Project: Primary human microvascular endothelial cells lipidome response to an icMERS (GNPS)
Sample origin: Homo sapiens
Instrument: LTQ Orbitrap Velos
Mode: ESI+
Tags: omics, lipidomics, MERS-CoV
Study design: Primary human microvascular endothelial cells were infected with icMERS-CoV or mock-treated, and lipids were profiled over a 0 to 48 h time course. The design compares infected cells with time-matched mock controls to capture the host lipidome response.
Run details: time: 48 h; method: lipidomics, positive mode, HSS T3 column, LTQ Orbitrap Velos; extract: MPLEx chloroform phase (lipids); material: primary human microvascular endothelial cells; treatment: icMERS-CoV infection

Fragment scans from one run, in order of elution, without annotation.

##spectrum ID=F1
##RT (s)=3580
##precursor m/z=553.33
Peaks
384.144 1.2
385.144 1.2
439.202 1.3
440.205 11.6
441.209 19.3
495.263 2.1
496.269 27.3
497.271 100.0
553.334 25.0

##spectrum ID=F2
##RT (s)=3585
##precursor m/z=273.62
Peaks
201.914 10.7
215.185 35.0
239.095 7.8
245.932 27.2
255.208 77.9
257.142 100.0

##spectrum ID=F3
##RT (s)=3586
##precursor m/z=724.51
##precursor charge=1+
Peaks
227.011 6.6
311.347 69.5
361.347 15.4
364.327 96.0
365.169 5.7
374.283 6.1
453.528 8.8
561.870 5.3
608.507 6.0
609.328 9.7
627.696 6.0
663.510 27.9
664.604 19.8
665.599 100.0
667.563 12.6
668.503 35.6
669.610 12.6
677.934 6.3
681.650 20.1
690.246 7.1
706.587 34.7
707.628 22.6

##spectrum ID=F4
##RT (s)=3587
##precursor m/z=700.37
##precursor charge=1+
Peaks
151.056 2.2
152.114 1.0
195.251 1.8
223.195 2.2
224.217 1.1
235.262 1.1
307.370 2.8
323.315 47.7
325.315 22.3
326.289 22.8
340.071 7.2
341.150 9.4
341.972 34.6
343.117 9.6
623.821 1.4
642.860 1.1
643.702 1.7
680.267 2.9
681.632 14.3
682.780 54.0
683.399 100.0

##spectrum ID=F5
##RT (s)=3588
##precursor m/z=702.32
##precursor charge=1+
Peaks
146.010 2.5
164.917 2.5
211.049 2.3
211.248 2.7
296.290 2.3
311.264 3.4
313.273 12.0
339.289 18.5
367.361 4.8
461.730 2.4
489.990 2.7
702.320 100.0

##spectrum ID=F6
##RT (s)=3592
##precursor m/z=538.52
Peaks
239.274 2.9
254.304 11.6
267.327 4.7
272.309 4.4
282.295 100.0
282.925 3.0
300.329 37.8
310.371 7.6
328.342 2.8
520.624 3.6
521.392 1.3

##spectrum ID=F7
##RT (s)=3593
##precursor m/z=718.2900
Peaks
184.086 65.1
339.307 2.9
364.347 4.8
365.352 5.4
378.303 12.8
379.288 20.0
380.391 8.5
393.372 4.4
405.361 3.9
433.455 2.7
478.444 3.4
577.589 100.0
641.781 2.2
643.648 2.8
659.752 2.6
661.648 3.4
662.634 3.6
673.729 2.8
681.759 2.3
682.617 2.3
699.714 22.6
700.738 31.9

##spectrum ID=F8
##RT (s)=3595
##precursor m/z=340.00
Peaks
91.008 4.1
95.085 1.0
97.101 0.6
104.016 3.7
105.024 4.2
107.054 1.5
118.991 1.7
121.019 5.1
121.102 0.7
124.022 2.7
130.991 62.8
168.988 1.8
196.983 13.1
210.015 0.9
216.989 2.8
218.985 6.7
230.020 4.5
248.011 2.0
263.011 3.3
276.042 60.8
309.994 2.1
340.004 100.0

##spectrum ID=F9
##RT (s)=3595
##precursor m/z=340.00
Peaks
95.107 4.9
103.990 15.1
107.084 2.3
109.129 4.2
121.150 5.8
124.064 2.2
131.074 4.5
135.177 2.2
196.969 4.5
205.209 2.2
219.022 13.9
229.983 2.6
247.289 5.0
263.018 27.1
265.204 13.9
266.282 3.6
276.004 100.0
283.183 2.4
298.157 2.5
304.260 3.2
321.182 3.9
322.327 11.4

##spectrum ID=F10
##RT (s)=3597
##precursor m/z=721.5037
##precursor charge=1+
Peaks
184.082 100.0
185.112 22.8
225.097 2.3
406.295 3.6
484.797 1.4
542.494 1.5
564.673 5.7
575.384 3.6
580.660 9.0
586.245 1.8
588.589 1.4
591.008 2.6
605.642 1.4
606.580 3.1
637.677 2.8
644.633 2.2
661.509 6.0
663.408 7.3
686.038 2.1
694.930 4.8
703.948 11.3
704.689 20.9

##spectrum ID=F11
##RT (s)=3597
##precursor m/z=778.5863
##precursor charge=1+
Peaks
184.161 2.9
294.335 2.0
379.263 1.2
387.305 33.3
388.093 1.1
390.409 1.8
392.284 100.0
418.404 1.3
420.392 1.7
510.316 1.8
637.601 3.7
734.699 1.3
735.554 1.1
760.611 15.8

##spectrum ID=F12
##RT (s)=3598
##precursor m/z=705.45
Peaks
112.047 11.2
133.124 9.1
183.089 10.7
184.073 100.0
185.075 9.8
210.915 10.8
224.124 9.4
295.210 10.2
337.667 10.5
491.850 9.7
563.973 10.6

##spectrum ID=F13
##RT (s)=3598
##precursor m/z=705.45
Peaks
184.122 23.9
255.220 4.1
393.409 5.7
562.870 4.5
564.546 37.7
575.476 8.2
581.472 4.2
587.884 5.4
591.671 4.9
607.691 6.1
617.769 9.8
631.786 5.9
645.771 9.3
647.682 11.6
649.510 16.9
659.749 9.6
663.711 7.3
669.767 17.4
686.830 27.2
687.749 100.0
688.708 17.1
696.533 7.6

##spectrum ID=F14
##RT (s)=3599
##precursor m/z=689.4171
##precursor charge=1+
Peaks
447.421 3.9
519.575 3.7
545.583 4.9
559.078 5.3
560.304 4.7
563.103 4.4
577.453 5.9
601.631 6.3
613.670 4.0
615.216 7.7
615.844 3.8
629.649 16.2
631.758 11.0
632.556 8.3
633.486 100.0
643.676 3.8
645.707 4.3
653.634 7.4
670.899 25.3
671.726 83.2
672.610 18.9
680.672 4.0

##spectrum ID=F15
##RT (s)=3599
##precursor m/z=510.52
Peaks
269.290 2.5
272.293 1.8
283.230 1.6
297.257 1.8
325.313 1.5
326.353 19.4
339.412 3.1
353.392 2.3
367.392 9.5
368.415 5.7
371.230 6.9
381.389 1.7
397.464 2.1
426.377 1.7
450.535 2.0
453.865 2.6
455.439 1.7
475.529 7.7
487.381 4.8
488.088 1.5
492.737 49.4
493.547 100.0

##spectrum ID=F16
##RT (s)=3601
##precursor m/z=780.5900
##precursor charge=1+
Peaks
292.339 2.4
363.363 1.1
364.282 11.3
387.401 2.3
388.364 4.4
390.324 100.0
391.325 36.6
392.322 13.6
393.310 13.1
394.318 4.9
417.361 6.3
418.368 4.6
514.437 1.4
639.647 19.2
761.753 1.7
762.686 21.1

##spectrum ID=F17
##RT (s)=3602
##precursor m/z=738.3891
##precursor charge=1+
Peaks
227.167 13.3
283.110 13.2
295.346 13.9
311.348 94.2
361.355 13.0
368.436 21.7
378.179 42.0
407.088 13.0
482.433 43.5
551.537 22.4
597.603 13.0
651.643 19.2
663.552 22.0
664.718 27.8
665.458 23.9
680.639 13.5
682.645 27.8
695.508 39.2
703.600 22.4
719.901 33.8
720.657 100.0
721.615 41.0

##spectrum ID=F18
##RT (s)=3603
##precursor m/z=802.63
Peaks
184.082 100.0
185.060 4.8
186.056 2.2
283.259 11.0
309.291 11.4
617.680 2.4
651.282 1.8
661.615 1.5
758.641 2.4
759.632 8.9
783.729 3.1
784.762 3.0

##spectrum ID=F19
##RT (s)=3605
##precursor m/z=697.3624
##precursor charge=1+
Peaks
209.236 1.4
322.048 1.3
323.331 100.0
324.217 1.3
340.014 27.4
678.366 2.3
679.627 17.4
680.395 81.8

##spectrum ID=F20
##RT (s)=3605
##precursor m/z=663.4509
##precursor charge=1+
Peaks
439.202 13.8
495.264 100.0
551.328 72.5
607.390 20.4
663.452 1.7

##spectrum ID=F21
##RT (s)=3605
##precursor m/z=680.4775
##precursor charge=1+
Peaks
212.833 4.6
267.293 2.9
295.315 3.7
311.322 90.9
324.318 5.1
340.143 8.3
495.527 3.2
497.958 3.8
519.520 4.0
535.697 7.1
537.213 11.2
574.695 2.9
591.691 3.9
606.514 5.4
620.947 4.9
622.877 3.6
624.315 22.5
634.717 3.5
645.712 15.6
662.734 63.8
663.574 100.0
664.377 4.4

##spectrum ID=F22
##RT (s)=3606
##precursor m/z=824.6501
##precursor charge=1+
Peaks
184.048 100.0
185.017 2.9
454.514 20.0
455.540 10.9
508.482 1.5
639.680 1.0
641.723 1.6
682.688 1.1
683.669 9.0
765.732 6.7
807.375 5.8

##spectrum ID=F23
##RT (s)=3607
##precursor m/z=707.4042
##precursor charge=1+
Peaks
184.074 13.7
185.144 1.9
251.302 1.1
255.077 1.1
269.234 1.2
322.036 97.9
351.382 89.5
451.439 1.0
595.554 1.3
633.725 1.8
647.718 1.0
649.729 1.3
651.658 11.1
662.203 1.1
671.868 1.1
687.963 1.8
689.035 13.4
690.330 100.0

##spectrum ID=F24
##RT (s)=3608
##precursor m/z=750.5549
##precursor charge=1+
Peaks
184.215 58.1
337.420 10.8
339.954 11.8
364.318 31.5
387.367 12.3
390.467 47.1
479.457 15.6
480.373 10.3
529.825 16.4
565.832 10.9
575.653 13.3
589.945 13.6
592.574 9.9
608.833 22.7
609.685 32.2
623.586 7.8
627.633 11.4
646.708 13.6
663.587 100.0
715.657 11.4
732.603 38.1
733.787 25.8

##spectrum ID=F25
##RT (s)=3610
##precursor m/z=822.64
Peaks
184.061 95.5
508.554 1.5
554.382 7.0
556.484 2.2
681.631 100.0
762.683 3.7
763.653 13.1
804.757 1.5

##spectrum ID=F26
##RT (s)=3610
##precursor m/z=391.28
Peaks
71.076 15.5
95.106 3.0
109.073 2.2
111.140 1.7
113.126 28.0
121.123 2.0
123.148 3.1
133.138 1.4
135.159 2.7
145.138 1.3
149.049 100.0
167.027 21.2
173.220 2.4
177.203 1.4
205.187 2.2
261.080 14.8
279.161 83.4
289.361 1.4
294.309 3.6
299.326 4.1
317.386 3.9
373.363 11.6

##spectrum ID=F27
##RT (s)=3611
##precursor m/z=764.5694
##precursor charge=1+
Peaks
102.127 100.0
125.000 2.2
184.073 82.4
185.077 19.0
186.077 6.3
262.252 1.5

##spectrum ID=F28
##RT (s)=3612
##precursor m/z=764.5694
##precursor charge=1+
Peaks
184.039 100.0
185.131 21.5
186.085 4.8
293.358 3.5
480.536 1.6
482.823 1.3
524.546 1.4
577.628 1.3
579.582 67.6
580.567 1.3
584.676 9.0
592.666 1.3
623.670 2.7
639.658 2.0
663.666 3.0
666.597 1.5
704.714 3.1
706.950 2.2
721.581 2.6
729.825 1.8
746.656 6.4
747.656 5.6

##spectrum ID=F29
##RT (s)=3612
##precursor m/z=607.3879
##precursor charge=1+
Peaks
383.140 4.0
439.202 32.3
495.264 100.0
551.328 27.0
607.390 1.9

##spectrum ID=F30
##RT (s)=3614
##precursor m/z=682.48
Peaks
183.104 4.5
189.992 4.1
283.262 24.4
297.278 65.2
311.293 100.0
312.297 34.4
313.300 14.0
376.260 28.6
405.671 4.5
598.528 11.3
642.103 4.5

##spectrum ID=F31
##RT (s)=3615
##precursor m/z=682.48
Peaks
283.352 22.4
297.333 61.5
311.324 100.0
312.311 32.6
313.380 18.9
342.327 6.6
372.442 7.1
376.318 23.4
395.360 9.0
396.402 14.1
439.154 6.7
580.805 8.1
598.620 15.7
619.701 7.7
622.622 11.8
624.789 8.7
626.510 17.8
646.862 15.9
647.746 21.6
663.771 13.3
664.786 87.1
665.707 37.5

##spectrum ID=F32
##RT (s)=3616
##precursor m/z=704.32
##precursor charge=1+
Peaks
184.112 48.5
365.356 15.6
391.375 10.0
392.306 68.2
420.465 6.7
510.057 8.9
549.557 7.4
563.561 23.9
610.987 6.9
627.766 8.4
640.609 7.8
643.506 7.3
644.719 8.7
645.710 12.0
647.565 9.7
657.666 16.1
672.768 10.2
674.738 11.5
676.857 7.6
685.772 68.5
686.665 100.0
687.598 34.0

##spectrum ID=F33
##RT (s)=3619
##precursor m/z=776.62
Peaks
184.097 100.0
185.153 2.2
385.446 2.1
386.228 1.1
387.368 1.0
392.349 4.7
478.445 1.0
591.633 17.2
635.749 4.6
653.686 1.2
689.692 2.0
716.837 1.6
733.586 19.7
741.905 1.4
757.911 2.4
758.831 6.5
759.887 1.9

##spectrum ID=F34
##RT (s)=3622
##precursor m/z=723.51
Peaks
184.138 31.2
185.095 7.0
340.156 15.1
371.031 57.0
372.043 27.5
373.065 41.5
523.968 5.4
533.425 7.6
576.678 10.5
580.313 9.2
599.681 8.2
608.186 10.1
611.586 6.0
622.525 5.9
663.595 16.1
664.596 65.4
665.495 5.4
667.555 72.3
692.687 7.6
704.793 19.2
705.877 60.5
706.497 100.0

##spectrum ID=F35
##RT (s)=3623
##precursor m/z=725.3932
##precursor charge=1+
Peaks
311.290 12.1
363.234 16.1
364.312 50.3
365.260 14.4
453.421 10.5
585.591 16.9
627.625 9.9
628.714 23.7
652.620 18.3
665.577 11.9
666.616 16.4
667.570 13.5
668.764 12.6
669.566 97.2
670.550 57.2
682.588 9.2
683.549 25.6
690.777 12.7
691.641 16.7
707.688 81.6
708.669 100.0
709.512 24.8

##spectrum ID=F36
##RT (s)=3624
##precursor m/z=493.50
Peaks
111.111 2.7
137.166 2.7
153.170 2.6
177.209 2.9
205.182 3.5
241.268 5.3
255.288 2.1
265.243 2.4
269.225 3.4
311.386 2.9
325.304 4.2
335.415 2.2
353.388 5.5
367.440 4.3
381.413 2.9
409.460 4.9
419.461 2.6
435.518 10.8
437.443 7.0
448.413 9.5
457.537 11.9
475.524 100.0

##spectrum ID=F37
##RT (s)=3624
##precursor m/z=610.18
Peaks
149.045 7.3
221.084 21.6
239.094 6.6
253.216 5.0
254.219 3.7
266.999 4.5
281.051 12.2
281.247 10.9
282.250 8.7
285.009 8.7
299.061 9.6
309.278 5.2
310.282 6.5
338.313 2.7
355.069 100.0
400.984 9.9
415.036 10.5
418.993 3.0
489.054 3.3
496.268 2.9
497.271 6.6
553.333 5.8

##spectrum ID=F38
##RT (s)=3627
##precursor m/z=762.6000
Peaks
184.048 100.0
185.050 2.9
292.326 2.1
294.351 3.0
340.221 1.5
524.482 1.7
577.549 20.8
620.688 1.9
621.652 12.8
638.653 5.9
663.456 1.6
701.776 1.1
702.669 1.2
743.852 1.8
744.770 3.9
745.759 3.0

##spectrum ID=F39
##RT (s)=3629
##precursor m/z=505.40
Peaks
109.134 5.9
123.108 8.6
125.162 5.3
139.155 4.9
179.224 6.0
193.233 8.3
267.269 4.6
281.188 6.1
309.382 6.1
323.246 6.6
337.325 8.1
351.348 6.3
361.372 4.5
365.413 6.3
379.423 7.0
393.192 6.4
407.390 6.5
421.490 7.0
445.422 4.3
449.400 6.8
487.545 100.0
488.411 6.1

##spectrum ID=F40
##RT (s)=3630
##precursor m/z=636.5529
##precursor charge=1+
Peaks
183.212 1.1
281.343 1.8
311.341 1.4
323.398 2.3
337.277 26.9
339.275 30.4
370.339 1.3
507.575 1.2
576.637 1.0
578.594 3.5
579.699 1.2
580.381 4.1
590.601 1.6
591.530 1.6
592.641 1.0
601.506 100.0
602.352 1.4
618.640 61.8
619.555 98.6

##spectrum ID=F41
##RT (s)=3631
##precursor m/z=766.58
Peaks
184.167 6.1
340.277 5.7
361.234 21.5
375.312 3.4
378.276 13.8
389.248 5.8
392.250 10.6
406.301 100.0
493.424 2.3
581.586 8.4
625.564 13.3
642.708 3.0
668.623 4.1
707.638 2.7
709.586 2.2
710.580 2.9
721.430 4.3
723.639 4.1
731.707 2.1
747.979 6.2
748.650 26.3
749.645 6.9

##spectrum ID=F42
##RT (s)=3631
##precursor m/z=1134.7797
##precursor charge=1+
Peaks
100.098 4.5
133.085 8.5
133.985 3.8
141.842 4.0
144.879 3.7
157.195 4.0
195.026 3.4
214.120 3.2
234.788 3.9
292.287 4.2
305.715 3.8
307.262 10.5
308.136 3.9
309.278 100.0
310.282 19.1
352.373 3.9
519.296 3.7
711.640 3.7
804.132 3.6
980.233 4.3
1017.143 4.2
1134.769 39.5

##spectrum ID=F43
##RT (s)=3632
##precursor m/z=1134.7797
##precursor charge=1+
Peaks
309.322 16.6
310.268 2.7
441.379 1.9
566.693 6.4
567.743 4.6
568.652 3.2
612.608 2.5
630.722 69.2
648.733 7.3
686.508 4.2
687.578 3.4
688.554 3.6
792.690 7.6
810.834 3.9
918.933 1.8
954.840 17.2
972.131 10.3
972.898 10.7
1099.930 2.5
1104.581 4.9
1116.872 100.0
1118.029 2.3

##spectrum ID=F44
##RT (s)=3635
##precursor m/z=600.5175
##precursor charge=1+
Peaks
383.355 100.0
411.402 12.9
439.412 78.9
581.641 1.1
582.650 4.9
583.594 2.1

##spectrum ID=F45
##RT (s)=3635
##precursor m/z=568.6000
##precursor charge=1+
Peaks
267.306 8.6
268.295 7.7
296.364 7.6
312.363 5.3
505.518 5.5
532.639 5.3
549.666 20.0
550.645 100.0
551.612 16.7

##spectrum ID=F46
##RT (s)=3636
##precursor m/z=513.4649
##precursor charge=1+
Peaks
145.098 5.3
155.174 1.4
158.122 1.2
159.136 1.4
173.107 26.8
174.068 1.6
177.218 1.8
187.189 2.6
201.114 100.0
202.102 5.4
203.165 1.7
205.195 1.2
217.100 2.1
219.188 8.8
243.151 8.3
457.329 3.7
478.562 1.8
494.707 2.5
495.488 9.6
496.482 10.6

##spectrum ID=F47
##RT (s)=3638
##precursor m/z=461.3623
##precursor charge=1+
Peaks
85.100 42.8
99.096 46.4
113.120 9.7
123.066 5.9
137.169 5.2
141.138 82.5
149.122 15.8
155.116 56.1
167.147 7.9
275.340 4.7
289.109 100.0
302.050 5.7
303.172 84.9
307.176 46.9
321.206 38.6
335.391 4.1
387.371 4.2
403.445 4.7
405.486 6.1
442.472 4.3
443.449 60.8
444.437 4.5

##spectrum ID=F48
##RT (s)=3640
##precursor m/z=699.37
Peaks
167.198 2.9
305.310 7.7
323.361 33.4
324.356 22.8
325.384 20.7
340.027 6.8
342.095 11.7
344.129 3.4
445.336 2.6
453.402 3.0
454.385 6.9
475.357 7.1
505.405 2.3
515.324 2.1
523.567 6.2
524.662 2.5
568.794 6.2
578.436 2.4
641.714 9.1
663.540 3.6
680.613 6.8
682.092 100.0

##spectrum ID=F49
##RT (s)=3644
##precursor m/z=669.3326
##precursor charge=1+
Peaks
277.191 4.1
283.262 50.8
284.270 9.7
295.240 55.1
311.302 59.2
312.326 12.3
313.285 3.3
339.388 8.6
340.038 14.1
529.490 3.3
538.581 3.8
585.497 5.7
595.653 4.1
611.505 6.4
612.483 22.2
613.478 39.0
623.734 3.3
633.664 5.1
634.664 3.1
650.714 34.5
651.719 100.0
652.370 39.7

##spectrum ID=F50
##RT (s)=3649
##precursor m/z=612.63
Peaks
268.310 8.5
296.367 16.1
312.356 5.6
324.401 5.7
355.039 8.1
356.179 7.5
357.081 12.8
408.483 5.1
426.448 5.5
440.499 6.0
450.553 5.2
454.499 9.9
468.505 13.0
482.556 13.1
496.547 14.0
510.572 18.3
524.587 16.7
538.595 13.8
552.687 8.1
576.786 4.8
594.702 100.0
595.636 5.2

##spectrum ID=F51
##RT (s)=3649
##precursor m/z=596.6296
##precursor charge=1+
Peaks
268.299 6.6
272.294 1.0
296.331 10.6
297.334 0.8
300.326 1.5
312.326 2.2
324.362 2.5
326.342 0.8
338.341 0.5
339.344 0.7
340.357 9.8
354.373 0.6
368.388 6.0
560.612 2.4
577.609 1.2
578.622 17.9
579.627 1.2
596.633 100.0

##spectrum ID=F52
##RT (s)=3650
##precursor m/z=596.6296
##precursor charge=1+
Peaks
296.332 6.4
300.349 4.3
340.368 4.8
560.775 10.2
561.638 6.4
577.684 3.9
578.727 100.0
579.690 32.0

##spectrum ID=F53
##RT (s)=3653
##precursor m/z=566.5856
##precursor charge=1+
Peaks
267.323 33.4
268.323 4.0
282.355 60.9
283.311 9.2
299.367 34.5
311.385 8.3
510.474 8.6
547.649 22.1
548.664 100.0
549.610 39.3

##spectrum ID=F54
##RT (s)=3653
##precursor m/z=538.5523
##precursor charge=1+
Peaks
95.085 3.3
109.101 3.3
112.112 2.0
123.116 1.9
183.174 16.2
211.205 3.3
239.236 100.0
252.268 4.1
266.284 3.0
267.268 89.9
270.279 2.2
272.294 3.3
280.299 2.1
282.279 2.7
284.294 15.2
295.299 1.9
296.294 2.0
300.325 4.7
312.325 7.1
323.330 6.3
520.544 36.5
538.553 69.4

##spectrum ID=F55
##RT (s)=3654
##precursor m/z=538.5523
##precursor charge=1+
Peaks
183.160 7.9
211.266 2.3
239.249 97.7
252.273 2.6
254.274 4.6
267.274 100.0
267.919 4.0
272.310 14.6
280.289 1.3
282.311 8.8
284.318 19.7
295.252 3.1
298.320 3.0
300.312 20.5
312.351 9.4
323.356 10.9
356.433 4.0
482.407 2.2
503.554 1.8
505.146 2.6
520.614 96.0
521.550 8.1

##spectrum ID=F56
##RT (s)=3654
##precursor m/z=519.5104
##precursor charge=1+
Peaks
95.085 68.0
97.101 50.9
109.101 100.0
111.116 49.5
113.059 27.8
123.117 99.2
125.132 24.3
137.096 21.2
137.132 96.4
141.091 24.9
149.132 17.8
151.148 49.8
155.106 24.1
163.148 18.2
165.127 25.6
165.163 33.7
179.143 18.2
179.179 29.3
183.138 51.3
193.158 17.7
207.174 20.0
501.501 37.1

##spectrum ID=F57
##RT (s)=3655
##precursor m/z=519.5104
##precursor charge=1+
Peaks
123.111 4.5
239.189 4.4
253.251 4.5
267.263 4.9
281.271 6.3
295.270 6.2
309.339 8.1
323.394 8.5
337.347 10.0
351.316 10.4
365.363 11.6
375.423 4.4
379.364 13.1
393.453 12.4
407.381 9.7
417.467 4.4
421.423 11.7
435.454 17.3
449.459 9.1
463.441 8.2
473.522 5.8
501.551 100.0

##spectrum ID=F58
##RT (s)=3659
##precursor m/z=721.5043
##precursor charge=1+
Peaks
184.168 100.0
185.159 11.9
353.337 6.0
371.182 12.3
393.426 14.4
421.011 5.8
465.428 10.1
512.282 10.4
519.564 10.5
580.571 15.8
588.653 9.1
658.972 7.7
660.992 10.1
661.853 11.3
663.761 20.7
665.617 22.5
676.606 7.3
688.666 10.0
693.836 9.0
703.071 10.0
703.833 7.4
704.949 45.2

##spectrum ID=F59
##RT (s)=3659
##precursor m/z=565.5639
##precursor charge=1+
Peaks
267.281 5.0
281.310 89.6
282.311 17.7
299.339 27.4
309.387 100.0
310.329 16.2
327.378 32.0
509.278 4.1
546.586 1.9
547.604 24.5
548.626 11.8

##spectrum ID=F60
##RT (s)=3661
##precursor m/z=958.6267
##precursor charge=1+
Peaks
163.969 3.8
178.189 4.0
184.073 12.1
244.177 4.1
255.951 4.0
264.268 9.6
265.270 8.6
266.270 4.7
309.278 87.3
311.294 100.0
330.144 5.1
391.269 4.2
549.048 4.9
625.540 4.7
657.534 5.1
661.335 4.0
735.701 4.1
840.476 4.4
886.664 4.9

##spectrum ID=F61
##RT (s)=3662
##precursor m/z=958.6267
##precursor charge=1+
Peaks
296.233 6.0
309.265 63.4
311.298 100.0
330.283 6.0
605.557 6.5
615.894 10.6
616.770 10.3
633.751 11.5
634.801 6.7
659.630 6.1
732.575 6.4
775.742 6.3
811.265 6.1
899.859 7.5
900.897 13.1
905.911 6.9
922.304 7.8
923.164 8.3
923.813 15.6
940.216 18.4
940.900 36.7
941.804 31.2

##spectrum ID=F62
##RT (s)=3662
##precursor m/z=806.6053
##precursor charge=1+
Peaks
91.054 3.6
93.069 4.8
95.085 7.4
105.069 4.1
107.085 4.6
109.101 4.1
119.085 4.4
121.101 6.5
131.085 2.6
133.101 4.1
135.117 4.1
147.116 2.5
184.073 12.0
320.330 9.4
386.276 3.4
389.304 100.0
390.277 2.6
391.320 4.0
415.319 2.4
417.335 11.1
418.307 20.9
443.350 5.0

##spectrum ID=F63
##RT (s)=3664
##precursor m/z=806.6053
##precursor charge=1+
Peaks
320.398 1.7
364.291 4.0
386.317 1.8
389.347 36.0
390.293 12.3
391.417 1.5
392.324 2.8
415.370 1.4
416.363 3.1
418.345 100.0
420.396 3.8
421.374 5.8
422.392 3.0
443.380 2.5
507.411 1.3
512.324 2.4
621.704 1.3
665.683 8.9
762.686 3.1
763.782 1.3
788.676 20.1
789.793 1.7
